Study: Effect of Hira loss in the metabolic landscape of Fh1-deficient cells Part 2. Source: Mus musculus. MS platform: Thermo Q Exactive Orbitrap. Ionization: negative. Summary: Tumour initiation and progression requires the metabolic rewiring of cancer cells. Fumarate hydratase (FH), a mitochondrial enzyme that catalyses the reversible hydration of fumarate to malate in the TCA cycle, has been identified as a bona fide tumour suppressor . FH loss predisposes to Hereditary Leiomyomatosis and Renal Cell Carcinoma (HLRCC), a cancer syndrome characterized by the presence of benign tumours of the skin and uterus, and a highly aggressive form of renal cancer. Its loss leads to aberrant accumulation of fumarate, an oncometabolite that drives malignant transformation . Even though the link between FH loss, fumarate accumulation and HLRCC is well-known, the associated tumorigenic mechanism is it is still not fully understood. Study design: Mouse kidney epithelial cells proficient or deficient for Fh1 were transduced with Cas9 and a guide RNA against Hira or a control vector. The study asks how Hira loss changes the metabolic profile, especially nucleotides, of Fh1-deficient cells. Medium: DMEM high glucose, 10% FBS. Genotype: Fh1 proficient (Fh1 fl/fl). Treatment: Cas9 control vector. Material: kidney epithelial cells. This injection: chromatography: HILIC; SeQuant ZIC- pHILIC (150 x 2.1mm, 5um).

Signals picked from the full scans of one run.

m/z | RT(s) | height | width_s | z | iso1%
187.097 | 160 | 1.8e5 | 6 | - | -
213.186 | 160 | 1.7e5 | 329 | - | -
123.902 | 160 | 1.6e5 | 14 | - | -
143.035 | 160 | 1.6e5 | 11 | - | -
405.137 | 160 | 1.5e5 | 6 | - | -
137.036 | 160 | 1.5e5 | 16 | - | -
111.045 | 160 | 1.3e5 | 10 | - | -
199.061 | 160 | 1.1e5 | 9 | - | -
133.992 | 161 | 4.9e5 | 5 | - | -
254.698 | 161 | 2.9e5 | 9 | - | -
217.119 | 161 | 2.6e5 | 7 | - | -
214.071 | 161 | 1.3e5 | 314 | - | -
130.095 | 161 | 1.3e5 | 107 | - | -
482.254 | 161 | 1.2e5 | 5 | - | -
380.258 | 161 | 1.2e5 | 4 | - | -
185.046 | 161 | 9.9e4 | 21 | - | -
381.124 | 161 | 9.5e4 | 5 | - | -
454.318 | 161 | 8.4e4 | 6 | - | -
150.056 | 163 | 7.0e5 | 6 | - | -
345.127 | 163 | 3.8e5 | 5 | - | -
166.051 | 163 | 2.8e5 | 21 | - | -
138.056 | 163 | 1.3e5 | 6 | - | -
109.041 | 163 | 1.2e5 | 35 | - | -
201.088 | 164 | 4.0e5 | 6 | - | -
106.041 | 164 | 3.8e5 | 9 | - | -
406.199 | 164 | 2.4e5 | 6 | - | -
379.155 | 164 | 1.9e5 | 5 | - | -
372.126 | 164 | 1.0e5 | 9 | - | -
103.040 | 165 | 2.5e5 | 10 | - | -
426.287 | 165 | 1.1e5 | 22 | - | -
411.158 | 168 | 9.2e4 | 6 | - | -
204.067 | 169 | 2.1e5 | 9 | - | -
255.089 | 170 | 1.5e5 | 13 | - | -
230.140 | 170 | 7.6e4 | 5 | - | -
186.041 | 173 | 7.3e4 | 6 | - | -
160.062 | 174 | 7.6e5 | 10 | 1 | 6
252.088 | 174 | 2.0e5 | 10 | - | -
111.020 | 177 | 5.7e5 | 5 | - | -
379.173 | 177 | 9.8e4 | 9 | - | -
166.041 | 177 | 7.7e4 | 44 | - | -
402.194 | 178 | 4.8e5 | 13 | 1 | 21
456.236 | 178 | 4.4e5 | 14 | 1 | 25
106.041 | 178 | 2.1e5 | 9 | - | -
262.067 | 178 | 1.3e5 | 10 | - | -
83.025 | 178 | 1.1e5 | 5 | - | -
254.080 | 178 | 8.6e4 | 11 | - | -
281.099 | 179 | 8.6e5 | 13 | 1 | 10
179.035 | 179 | 5.7e5 | 10 | 1 | 8
107.050 | 179 | 2.1e5 | 13 | - | -
451.174 | 179 | 1.3e5 | 11 | - | -
223.119 | 179 | 1.1e5 | 11 | - | -
429.192 | 180 | 4.2e5 | 11 | 1 | 23
240.085 | 180 | 4.1e5 | 10 | 1 | 12
132.013 | 180 | 2.4e5 | 10 | - | -
459.197 | 180 | 2.4e5 | 9 | 1 | 19
298.030 | 180 | 2.3e5 | 13 | - | -
300.028 | 180 | 2.2e5 | 13 | - | -
146.082 | 180 | 1.7e5 | 13 | - | -
159.030 | 180 | 1.1e5 | 10 | - | -
316.081 | 180 | 8.9e4 | 11 | - | -
318.029 | 180 | 8.0e4 | 11 | - | -
153.092 | 180 | 7.8e4 | 25 | - | -
130.051 | 182 | 8.2e5 | 5 | - | -
73.030 | 182 | 6.5e5 | 19 | - | -
219.102 | 182 | 9.6e4 | 15 | - | -
277.018 | 183 | 2.4e5 | 6 | - | -
138.020 | 184 | 8.2e5 | 10 | - | -
103.999 | 184 | 5.0e5 | 59 | - | -
88.040 | 184 | 3.0e5 | 14 | - | -
347.146 | 184 | 2.6e5 | 15 | 1 | 15
175.061 | 184 | 9.9e4 | 8 | - | -
363.142 | 184 | 9.2e4 | 6 | - | -
105.019 | 184 | 7.4e4 | 108 | - | -
117.019 | 186 | 4.5e5 | 82 | - | -
100.004 | 186 | 8.1e4 | 48 | - | -
180.034 | 188 | 2.4e5 | 19 | - | -
249.063 | 188 | 8.3e4 | 10 | - | -
94.981 | 189 | 9.4e5 | 6 | - | -
144.030 | 189 | 2.8e5 | 13 | - | -
110.976 | 189 | 2.0e5 | 9 | - | -
180.042 | 189 | 8.4e4 | 10 | - | -
206.047 | 191 | 3.1e5 | 53 | - | -
102.064 | 192 | 4.6e5 | 29 | - | -
196.073 | 192 | 1.9e5 | 11 | - | -
203.104 | 192 | 1.1e5 | 16 | - | -
312.011 | 192 | 7.7e4 | 30 | - | -
144.067 | 193 | 1.9e5 | 15 | - | -
146.046 | 196 | 4.2e5 | 11 | - | -
250.037 | 197 | 1.9e5 | 35 | - | -
272.019 | 197 | 9.1e4 | 33 | - | -
216.088 | 198 | 1.6e5 | 20 | - | -
94.030 | 199 | 9.3e4 | 20 | - | -
219.186 | 201 | 1.3e5 | 152 | - | -
208.119 | 201 | 8.0e4 | 13 | - | -
73.030 | 202 | 6.7e5 | 18 | - | -
85.030 | 202 | 5.9e5 | 51 | - | -
102.064 | 202 | 5.0e5 | 43 | - | -
355.098 | 202 | 1.5e5 | 35 | - | -
215.047 | 202 | 1.0e5 | 15 | - | -
84.951 | 202 | 8.7e4 | 9 | - | -
82.954 | 203 | 2.9e5 | 10 | - | -
89.022 | 203 | 1.7e5 | 6 | - | -
244.171 | 203 | 1.0e5 | 49 | - | -
202.072 | 203 | 9.9e4 | 11 | - | -
194.046 | 203 | 8.0e4 | 11 | - | -
112.999 | 204 | 8.5e4 | 6 | - | -
74.025 | 206 | 1.5e5 | 37 | - | -
129.039 | 207 | 5.2e5 | 20 | - | -
89.021 | 207 | 3.8e5 | 9 | - | -
196.029 | 207 | 2.2e5 | 13 | - | -
89.015 | 207 | 1.9e5 | 8 | - | -
150.017 | 207 | 1.7e5 | 18 | - | -
89.014 | 207 | 9.1e4 | 5 | - | -
190.010 | 207 | 8.8e4 | 13 | - | -
199.072 | 207 | 8.0e4 | 14 | - | -
83.025 | 207 | 8.0e4 | 15 | - | -
89.031 | 208 | 1.4e5 | 9 | - | -
239.112 | 212 | 7.8e4 | 11 | - | -
138.020 | 213 | 8.8e5 | 37 | - | -
186.046 | 213 | 5.2e5 | 11 | - | -
377.143 | 213 | 2.4e5 | 72 | - | -
288.986 | 213 | 1.0e5 | 11 | - | -
180.067 | 213 | 8.9e4 | 93 | - | -
146.013 | 213 | 8.0e4 | 46 | - | -
533.231 | 215 | 2.2e5 | 20 | - | -
128.041 | 215 | 1.2e5 | 10 | - | -
209.082 | 215 | 7.2e4 | 23 | - | -
73.030 | 216 | 6.0e5 | 6 | - | -
235.073 | 216 | 4.2e5 | 10 | 1 | 8
302.001 | 216 | 2.0e5 | 29 | - | -
172.958 | 216 | 9.6e4 | 9 | - | -
235.121 | 216 | 7.7e4 | 18 | - | -
89.027 | 217 | 4.9e5 | 16 | - | -
338.037 | 217 | 4.5e5 | 10 | - | -
140.072 | 217 | 3.9e5 | 28 | - | -
89.033 | 217 | 3.8e5 | 13 | - | -
89.015 | 217 | 3.3e5 | 6 | - | -
135.066 | 217 | 2.9e5 | 5 | - | -
116.929 | 217 | 2.4e5 | 25 | - | -
164.093 | 217 | 1.9e5 | 8 | - | -
164.061 | 217 | 1.7e5 | 10 | - | -
188.093 | 217 | 1.6e5 | 18 | - | -
164.049 | 217 | 1.6e5 | 8 | - | -
71.014 | 217 | 1.4e5 | 44 | - | -
139.007 | 217 | 1.3e5 | 15 | - | -
303.145 | 217 | 8.3e4 | 37 | - | -
375.160 | 218 | 7.2e5 | 10 | 1 | 17
238.128 | 218 | 6.6e5 | 19 | 1 | 14
222.044 | 218 | 5.7e5 | 11 | - | -
201.088 | 218 | 3.8e5 | 11 | - | -
356.160 | 218 | 1.6e5 | 11 | - | -
366.167 | 218 | 1.5e5 | 20 | - | -
260.060 | 218 | 1.4e5 | 10 | - | -
310.130 | 218 | 1.3e5 | 16 | - | -
192.067 | 218 | 1.2e5 | 11 | - | -
586.248 | 218 | 1.1e5 | 9 | - | -
292.141 | 218 | 9.2e4 | 15 | - | -
342.135 | 218 | 8.6e4 | 13 | - | -
298.141 | 218 | 7.3e4 | 9 | - | -
204.064 | 220 | 3.5e5 | 13 | - | -
353.116 | 220 | 3.3e5 | 15 | - | -
187.072 | 220 | 3.0e5 | 14 | - | -
165.069 | 220 | 2.8e5 | 11 | - | -
329.151 | 220 | 2.7e5 | 9 | - | -
173.093 | 220 | 1.9e5 | 11 | - | -
538.194 | 220 | 1.7e5 | 9 | - | -
284.031 | 220 | 1.2e5 | 9 | - | -
248.054 | 220 | 1.1e5 | 10 | - | -
391.126 | 220 | 1.1e5 | 11 | - | -
119.050 | 220 | 1.1e5 | 9 | - | -
330.131 | 220 | 1.1e5 | 11 | - | -
397.198 | 220 | 9.6e4 | 13 | - | -
749.281 | 220 | 9.6e4 | 5 | - | -
328.156 | 220 | 9.3e4 | 15 | - | -
207.078 | 220 | 8.5e4 | 10 | - | -
316.140 | 220 | 7.8e4 | 27 | - | -
243.087 | 220 | 7.4e4 | 16 | - | -
73.030 | 221 | 6.5e5 | 5 | - | -
315.097 | 221 | 4.1e5 | 15 | - | -
233.084 | 221 | 2.0e5 | 8 | - | -
386.183 | 221 | 1.9e5 | 18 | - | -
184.061 | 221 | 1.9e5 | 24 | - | -
115.921 | 221 | 1.8e5 | 14 | - | -
249.049 | 221 | 1.8e5 | 14 | - | -
562.221 | 221 | 1.5e5 | 9 | - | -
229.083 | 221 | 1.5e5 | 13 | - | -
265.148 | 221 | 1.4e5 | 16 | - | -
80.917 | 221 | 1.3e5 | 54 | - | -
173.046 | 221 | 1.2e5 | 19 | - | -
244.119 | 221 | 1.2e5 | 15 | - | -
78.919 | 221 | 1.1e5 | 71 | - | -
203.067 | 221 | 1.0e5 | 11 | - | -
242.104 | 221 | 1.0e5 | 18 | - | -
461.161 | 221 | 9.0e4 | 8 | - | -
380.187 | 221 | 8.6e4 | 15 | - | -
534.234 | 221 | 7.7e4 | 14 | - | -
526.185 | 221 | 7.6e4 | 9 | - | -
408.142 | 222 | 7.2e5 | 10 | 1 | 21
243.062 | 222 | 2.4e5 | 11 | - | -
279.039 | 222 | 1.2e5 | 9 | - | -
